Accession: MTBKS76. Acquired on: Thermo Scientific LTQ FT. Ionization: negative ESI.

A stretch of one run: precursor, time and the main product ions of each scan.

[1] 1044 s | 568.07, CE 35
- 347.76 999
- 304.02 167
- 520.84 159
- 207.08 128
- 521.75 117
- 184.93 107
- 218.93 101
- 500.71 88
- 323.02 63
- 508.66 62
- 520.01 58
- 348.94 53
- 499.91 42
- 510.90 41

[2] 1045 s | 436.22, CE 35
- 418.16 999
- 228.11 675
- 390.06 483
- 274.16 398
- 366.81 339
- 303.18 284
- 388.93 271
- 390.95 265
- 419.09 187
- 229.22 97
- 131.92 97
- 368.96 86
- 159.03 79
- 347.08 69
- 275.20 68
- 351.06 66
- 256.34 61
- 191.05 61
- 368.07 59
- 230.22 48
- 273.51 48
- 272.17 46
- 304.22 45

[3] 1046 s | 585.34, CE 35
- 367.09 999
- 368.23 240
- 409.17 226
- 537.96 110
- 538.96 87
- 539.87 79
- 516.79 77
- 215.16 69
- 234.96 66
- 421.16 56
- 349.13 56
- 402.98 41

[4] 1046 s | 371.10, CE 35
- 324.98 999
- 286.74 335
- 163.07 222
- 326.71 146
- 325.88 107
- 208.13 81
- 208.92 52
- 327.73 48
- 235.92 47
- 287.81 44

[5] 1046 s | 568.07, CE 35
- 347.87 999
- 347.20 263
- 521.77 201
- 207.01 195
- 520.04 174
- 304.15 158
- 520.87 152
- 184.85 149
- 500.80 127
- 219.00 96
- 508.71 87
- 522.94 67
- 498.33 58
- 186.79 49
- 499.23 43
- 499.90 42
- 510.90 41
- 348.74 40

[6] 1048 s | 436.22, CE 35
- 418.18 999
- 228.06 548
- 274.07 338
- 388.91 297
- 390.05 271
- 366.76 238
- 390.98 235
- 419.14 190
- 303.16 187
- 368.76 114
- 132.06 97
- 229.18 66
- 350.92 56
- 367.82 53
- 275.04 49
- 272.23 46
- 256.20 45

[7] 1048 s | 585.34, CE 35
- 367.17 999
- 409.07 236
- 368.19 161
- 402.99 115
- 537.92 98
- 235.06 92
- 538.89 91
- 539.84 90
- 410.14 85
- 421.21 62
- 516.75 57
- 215.09 52
- 423.15 44

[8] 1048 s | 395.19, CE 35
- 349.11 999
- 348.07 93
- 350.08 73
- 326.95 55

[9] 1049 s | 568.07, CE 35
- 347.85 999
- 184.94 218
- 347.12 178
- 304.06 177
- 207.09 159
- 521.20 151
- 522.79 135
- 520.21 125
- 218.90 115
- 521.96 93
- 508.92 83
- 500.43 66
- 498.74 41
- 484.69 40

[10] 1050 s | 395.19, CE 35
- 349.08 999
- 347.91 132
- 326.90 79
- 349.98 65

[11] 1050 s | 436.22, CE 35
- 418.12 999
- 228.15 609
- 390.12 531
- 366.82 382
- 388.88 351
- 274.10 349
- 419.20 268
- 391.21 221
- 303.03 213
- 350.72 112
- 367.73 92
- 256.14 85
- 131.97 80
- 159.00 76
- 347.03 75
- 368.61 62
- 416.79 57
- 230.18 48
- 275.21 46
- 372.25 42
- 210.19 42

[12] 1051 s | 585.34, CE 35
- 367.18 999
- 409.17 217
- 368.23 156
- 538.90 143
- 537.79 107
- 235.03 81
- 422.82 69
- 421.22 66
- 515.77 59
- 539.96 57
- 516.65 53
- 349.22 49
- 215.11 47

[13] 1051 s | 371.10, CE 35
- 324.89 999
- 286.95 362
- 326.61 167
- 208.04 153
- 163.04 122
- 325.87 111
- 327.88 59
- 209.06 45
- 303.93 41

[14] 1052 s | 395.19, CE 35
- 349.11 999
- 347.98 128
- 350.48 103
- 326.85 70

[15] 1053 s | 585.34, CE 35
- 367.10 999
- 409.14 282
- 368.24 158
- 538.79 143
- 537.76 88
- 539.85 88
- 516.89 79
- 515.95 72
- 403.11 70
- 235.03 66
- 410.09 58
- 215.10 50
- 517.89 49

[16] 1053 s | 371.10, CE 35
- 324.91 999
- 286.87 298
- 208.06 230
- 326.69 118
- 327.74 77
- 163.04 75
- 325.97 72
- 303.82 56
- 352.76 51
- 209.07 50
- 235.81 45

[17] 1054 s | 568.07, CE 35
- 347.86 999
- 207.07 247
- 521.03 192
- 184.98 160
- 303.95 143
- 347.10 141
- 521.89 140
- 218.99 101
- 522.89 64
- 520.00 59
- 510.56 57
- 499.09 56
- 349.01 48
- 500.18 44

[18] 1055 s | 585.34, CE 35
- 367.18 999
- 409.19 295
- 368.27 208
- 538.91 143
- 235.04 90
- 539.87 73
- 538.01 70
- 516.61 66
- 349.14 56
- 422.98 49
- 540.86 41

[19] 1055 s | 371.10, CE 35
- 324.98 999
- 286.84 241
- 208.07 217
- 326.80 161
- 162.96 103
- 326.02 74
- 235.79 68
- 352.77 58
- 327.87 53
- 302.96 43
- 303.97 41

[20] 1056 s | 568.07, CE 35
- 347.96 999
- 347.21 355
- 206.98 180
- 304.12 159
- 500.77 150
- 185.01 142
- 521.69 140
- 520.65 123
- 218.87 58
- 499.81 57
- 348.87 57
- 522.78 50
- 508.66 42

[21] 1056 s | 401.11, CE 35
- 354.97 999
- 220.90 173
- 356.12 132
- 192.97 125
- 332.98 63

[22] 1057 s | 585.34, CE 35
- 367.09 999
- 409.24 269
- 538.97 215
- 368.28 215
- 539.83 91
- 516.93 82
- 235.07 74
- 215.12 71
- 537.96 65
- 540.96 57
- 549.30 46

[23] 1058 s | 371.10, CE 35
- 325.13 999
- 286.94 306
- 208.18 199
- 326.87 106
- 326.03 106
- 162.85 86
- 327.76 61
- 312.90 47
- 324.14 46
- 235.87 41

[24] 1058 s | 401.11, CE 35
- 354.97 999
- 220.82 142
- 356.00 134
- 192.99 121

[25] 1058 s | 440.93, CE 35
- 218.85 999
- 220.85 851
- 219.94 240
- 394.90 203
- 372.84 192
- 160.98 112
- 286.87 105
- 288.98 89
- 403.04 71
- 396.32 67
- 371.97 67
- 393.95 58
- 162.88 53
- 356.91 47
- 393.10 46
- 405.14 43
- 304.91 41

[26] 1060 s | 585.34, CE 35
- 367.17 999
- 409.13 266
- 538.78 233
- 368.26 170
- 235.14 105
- 537.62 95
- 539.76 58
- 421.22 57
- 349.18 49
- 215.13 48
- 517.78 45
- 422.96 45
- 515.89 44
- 566.77 42

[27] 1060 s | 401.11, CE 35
- 354.96 999
- 220.96 126
- 355.95 118
- 192.98 100
- 332.94 54

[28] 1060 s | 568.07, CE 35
- 347.87 999
- 347.10 226
- 207.02 222
- 303.98 196
- 521.01 152
- 185.06 143
- 521.80 143
- 500.76 113
- 498.71 77
- 522.88 58
- 218.84 47
- 499.70 46
- 510.91 40

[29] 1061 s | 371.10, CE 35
- 324.97 999
- 286.94 324
- 326.69 150
- 208.21 112
- 327.83 85
- 162.98 68
- 325.83 45

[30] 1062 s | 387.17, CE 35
- 162.98 999
- 340.93 281
- 368.99 252
- 347.96 251
- 179.04 202
- 164.10 160
- 341.89 135
- 344.02 134
- 340.22 122
- 224.94 95
- 318.73 77
- 370.09 77
- 348.89 76
- 349.92 69
- 342.87 68
- 328.85 58
- 160.99 44

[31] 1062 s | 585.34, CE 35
- 367.10 999
- 409.19 239
- 368.23 221
- 538.84 201
- 537.71 123
- 235.13 103
- 516.76 98
- 539.83 92
- 349.21 68
- 422.38 63
- 410.11 63
- 421.26 53
- 363.26 42

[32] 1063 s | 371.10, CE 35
- 325.00 999
- 286.91 314
- 326.74 177
- 325.97 85
- 208.15 71
- 163.01 70
- 311.88 65
- 327.68 55
- 323.66 43

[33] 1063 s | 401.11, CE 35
- 354.97 999
- 221.05 138
- 193.03 122
- 355.96 110
- 332.83 46

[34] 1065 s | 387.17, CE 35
- 162.97 999
- 369.06 326
- 340.86 311
- 347.82 173
- 178.99 147
- 164.08 114
- 341.94 108
- 343.99 98
- 370.14 92
- 318.85 90
- 328.91 79
- 225.14 58
- 343.04 48
- 340.15 42
- 349.96 42

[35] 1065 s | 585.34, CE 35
- 367.11 999
- 538.82 280
- 409.10 274
- 368.21 195
- 539.74 92
- 235.14 89
- 423.06 80
- 537.81 70
- 516.89 59
- 215.23 54
- 540.65 46
- 410.14 45
- 424.10 42

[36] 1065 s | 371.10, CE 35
- 325.01 999
- 286.92 228
- 326.85 81
- 326.02 78
- 162.97 67
- 323.97 41

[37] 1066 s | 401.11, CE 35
- 354.94 999
- 220.93 149
- 355.95 107
- 193.02 102
- 332.91 45

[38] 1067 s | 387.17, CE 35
- 162.99 999
- 369.06 338
- 340.82 290
- 347.79 160
- 344.04 139
- 164.10 122
- 178.91 121
- 341.91 118
- 370.18 87
- 318.75 86
- 342.89 70
- 207.09 69
- 225.04 54
- 349.01 47
- 328.89 46

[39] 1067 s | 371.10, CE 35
- 324.97 999
- 286.82 161
- 326.75 101
- 327.83 70
- 325.96 58
- 162.90 49
- 235.87 41

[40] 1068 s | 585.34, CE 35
- 367.13 999
- 423.16 264
- 538.79 259
- 409.21 229
- 368.25 211
- 235.11 141
- 539.84 123
- 516.87 96
- 421.15 73
- 424.21 61
- 215.12 52
- 537.70 49
- 448.50 41
- 410.26 40

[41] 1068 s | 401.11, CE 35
- 354.97 999
- 220.90 150
- 193.08 103
- 355.96 88

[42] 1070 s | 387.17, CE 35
- 163.02 999
- 369.09 289
- 340.91 229
- 347.87 175
- 344.14 96
- 179.00 93
- 164.07 89
- 341.97 80
- 318.82 78
- 342.95 75
- 224.96 70
- 328.96 57
- 370.04 56
- 349.11 45

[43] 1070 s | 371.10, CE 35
- 324.94 999
- 286.86 250
- 326.83 115
- 325.80 62
- 163.00 61
- 327.71 52

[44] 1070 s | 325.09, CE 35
- 162.98 999
- 163.99 75
- 118.98 63

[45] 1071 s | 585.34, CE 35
- 367.10 999
- 423.02 487
- 538.90 194
- 368.21 161
- 409.26 130
- 538.01 94
- 405.01 94
- 215.16 64
- 424.18 61
- 540.05 60
- 516.76 57
- 234.99 57
- 410.27 53
- 421.19 48
- 515.99 41
- 349.25 41

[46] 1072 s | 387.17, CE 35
- 163.06 999
- 369.10 310
- 340.86 250
- 347.84 179
- 164.12 152
- 318.87 87
- 344.08 77
- 342.04 66
- 224.98 64
- 211.00 42
- 343.12 40

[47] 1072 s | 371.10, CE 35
- 324.93 999
- 286.90 212
- 326.72 88
- 327.85 58
- 162.95 52
- 325.86 49

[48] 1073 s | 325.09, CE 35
- 162.98 999
- 164.08 82
- 119.05 56

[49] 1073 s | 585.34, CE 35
- 367.16 999
- 423.10 470
- 409.13 254
- 538.89 215
- 405.06 136
- 368.24 134
- 539.87 106
- 235.07 82
- 537.84 77
- 424.31 77
- 421.09 67
- 422.24 57
- 349.22 55
- 549.16 44

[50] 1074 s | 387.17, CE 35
- 163.05 999
- 369.10 236
- 347.86 168
- 340.99 145
- 164.12 105
- 342.02 85
- 224.91 83
- 318.75 53
- 370.03 46

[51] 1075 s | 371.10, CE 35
- 324.94 999
- 286.79 191
- 326.80 93
- 163.04 82
- 325.81 73
